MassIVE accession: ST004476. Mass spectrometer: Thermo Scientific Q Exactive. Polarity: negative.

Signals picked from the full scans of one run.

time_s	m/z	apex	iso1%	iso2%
135	473.165	1.8e6	24	-
135	293.179	3.2e6	15	4
135	365.342	1.3e6	26	-
135	769.502	9.4e5	44	14
136	246.007	1.3e6	10	5
136	73.029	1.0e6	-	-
137	294.601	1.6e6	34	-
137	83.025	9.5e5	-	-
137	327.233	3.2e7	24	3
137	295.609	1.8e7	30	-
137	592.225	1.6e6	27	9
137	296.606	1.2e6	43	-
137	331.264	5.9e6	25	3
138	311.295	9.6e5	25	-
138	73.029	1.1e6	-	-
138	303.233	5.0e7	22	2
138	329.248	1.2e7	24	3
138	307.264	2.8e6	-	-
138	309.280	2.3e6	21	-
138	322.184	1.5e6	-	-
138	305.248	5.6e6	24	3
139	283.264	1.7e8	20	2
139	301.217	1.5e7	23	-
139	343.285	2.8e6	23	-
140	281.248	7.7e7	20	-
140	248.023	1.2e7	8	4
140	341.269	9.7e5	20	-
140	89.024	1.6e6	-	-
141	279.233	6.0e7	19	-
141	110.976	6.0e6	1	6
141	315.254	5.3e6	20	-
141	106.041	4.4e6	5	-
141	257.239	4.3e6	-	-
141	269.248	3.3e6	19	-
141	83.025	1.7e6	-	-
141	388.155	9.6e5	28	-
141	267.232	1.0e6	18	-
142	255.233	3.0e8	18	-
142	277.217	2.3e6	20	-
142	282.153	1.8e6	17	-
142	286.603	1.7e6	34	-
142	253.217	1.1e7	18	-
142	287.611	6.8e6	35	-
142	447.134	4.0e6	20	3
142	241.217	3.1e6	15	-
143	255.099	1.4e6	-	-
143	294.619	1.3e6	36	-
143	171.012	8.7e6	8	5
144	288.619	1.2e7	30	-
144	227.201	7.8e6	16	-
144	299.201	2.3e6	19	-
144	695.311	3.6e6	38	8
144	199.090	1.3e6	-	-
145	192.082	2.3e6	18	-
147	242.122	2.5e6	13	5
147	199.170	5.7e6	13	-
147	244.137	3.3e6	14	4
147	185.075	2.0e6	17	-
148	233.154	1.4e6	16	-
148	129.056	2.5e6	7	-
148	178.067	1.1e6	17	-
149	106.041	2.1e6	-	-
150	165.041	2.0e6	-	-
150	270.207	1.0e7	16	-
150	297.243	1.5e6	18	-
150	295.228	1.2e6	20	-
151	205.160	1.4e7	15	1
151	296.617	4.7e6	32	-
151	461.249	2.1e6	49	-
152	343.170	1.0e6	-	-
152	265.181	1.0e6	-	-
153	78.919	4.0e6	-	-
153	171.139	3.5e6	-	-
153	155.108	1.3e6	10	-
153	313.078	3.3e6	21	-
153	89.024	1.7e6	6	26
154	78.919	9.7e6	-	-
154	417.599	1.1e6	27	-
154	283.264	4.2e7	20	2
154	119.017	2.4e6	6	-
154	133.992	1.8e6	-	-
154	270.618	1.6e6	-	-
154	401.291	1.5e6	28	-
155	417.322	2.3e8	26	4
155	555.272	4.5e6	33	-
155	403.306	4.0e6	20	-
155	357.301	3.5e6	24	-
155	420.296	2.9e6	21	-
155	73.029	1.5e6	-	-
155	361.187	1.2e6	24	-
155	265.075	1.1e6	-	-
155	158.127	1.0e6	-	-
155	271.228	9.9e5	-	-
155	437.227	5.9e6	21	92
155	487.400	1.4e6	36	-
155	417.048	1.2e6	18	-
155	106.041	6.6e6	-	-
156	157.123	1.0e7	-	-
156	415.306	3.0e6	25	-
156	83.025	1.6e6	-	-
156	393.278	2.5e6	-	-
156	241.056	1.6e6	-	-
156	78.919	2.0e7	-	-
156	223.028	4.6e6	-	-
156	333.091	3.8e6	-	-
156	413.290	1.9e6	26	-
156	255.233	1.1e8	17	1
156	80.917	2.3e7	-	-
156	239.059	1.4e7	-	-
156	389.037	2.8e6	-	-
156	119.017	2.5e6	-	-
156	179.038	9.5e5	-	-
157	409.195	6.7e6	23	98
157	389.536	4.2e6	22	3
157	202.090	3.4e6	10	3
157	240.058	1.7e6	-	-
157	192.049	1.6e6	-	-
157	133.992	1.4e6	-	-
157	376.270	1.2e6	26	-
157	335.189	9.9e5	30	-
157	389.291	8.5e8	23	3
157	375.275	9.3e6	-	-
157	329.270	7.5e6	20	3
157	365.246	5.5e6	-	-
157	155.002	4.9e6	-	-
157	389.044	4.3e6	-	-
157	392.265	3.2e6	11	-
157	373.259	3.1e6	21	-
157	248.997	1.9e6	12	-
157	412.197	1.7e6	-	-
157	367.243	1.6e6	24	-
157	659.546	1.3e6	-	-
157	512.268	9.7e6	30	-
157	89.024	2.0e6	-	-
157	189.004	1.8e6	-	-
158	106.041	4.2e6	-	-
158	83.025	1.7e6	-	-
158	389.543	3.3e6	31	-
158	376.280	1.5e6	-	-
158	366.250	1.2e6	-	-
158	268.930	1.2e6	-	-
159	361.259	8.9e6	21	5
159	498.289	2.1e6	-	-
159	507.272	1.6e6	31	-
159	159.030	1.2e6	-	-
159	381.193	1.1e6	24	-
159	743.473	2.3e6	47	13
159	431.301	2.4e6	-	-
160	389.051	2.6e6	22	-
160	493.123	1.2e6	33	91
160	106.041	3.4e6	-	-
160	83.025	1.3e6	-	-
160	473.218	8.6e7	28	5
160	143.108	4.0e6	10	-
160	457.187	2.4e6	30	-
160	803.494	1.5e6	46	-
160	827.400	1.4e6	66	17
160	461.348	1.3e6	26	-
160	449.174	1.1e6	31	36
160	413.197	9.1e6	26	5
160	279.124	3.6e6	16	-
160	321.174	1.7e6	16	-
160	496.273	9.9e5	36	-
161	403.269	2.5e6	24	-
161	349.086	1.4e6	19	-
161	142.917	1.0e6	-	-
162	433.317	3.3e6	25	-
163	101.024	3.1e6	-	-
163	296.617	2.4e6	28	-
164	135.971	9.4e5	-	-
164	264.636	4.0e6	29	-
165	129.092	1.8e6	9	-
165	142.917	1.3e6	-	-
165	165.041	2.1e6	5	7
165	225.062	1.7e6	5	8
166	140.919	1.3e6	-	-
166	307.158	1.4e6	-	-
166	491.358	1.1e6	-	-
166	216.981	3.1e6	7	-
168	144.045	6.3e6	10	1
168	463.327	4.2e6	25	5
168	106.041	3.1e6	5	-
169	263.628	1.5e7	29	-
169	121.029	6.8e6	-	-
169	528.263	3.0e6	30	3
170	512.268	1.6e7	29	-
170	461.249	1.6e6	-	-
170	467.155	1.2e6	23	-
170	514.284	6.2e7	30	4
171	115.076	5.3e6	7	-
171	171.103	1.1e6	-	-
171	87.009	3.8e6	4	-
171	159.064	1.2e6	-	-
172	106.041	3.0e6	-	-
172	83.025	1.3e6	-	-
172	94.981	6.3e6	-	-
172	158.061	1.0e7	-	-
172	454.188	9.9e5	25	-
173	361.182	1.2e6	22	-
173	451.214	3.6e6	27	5
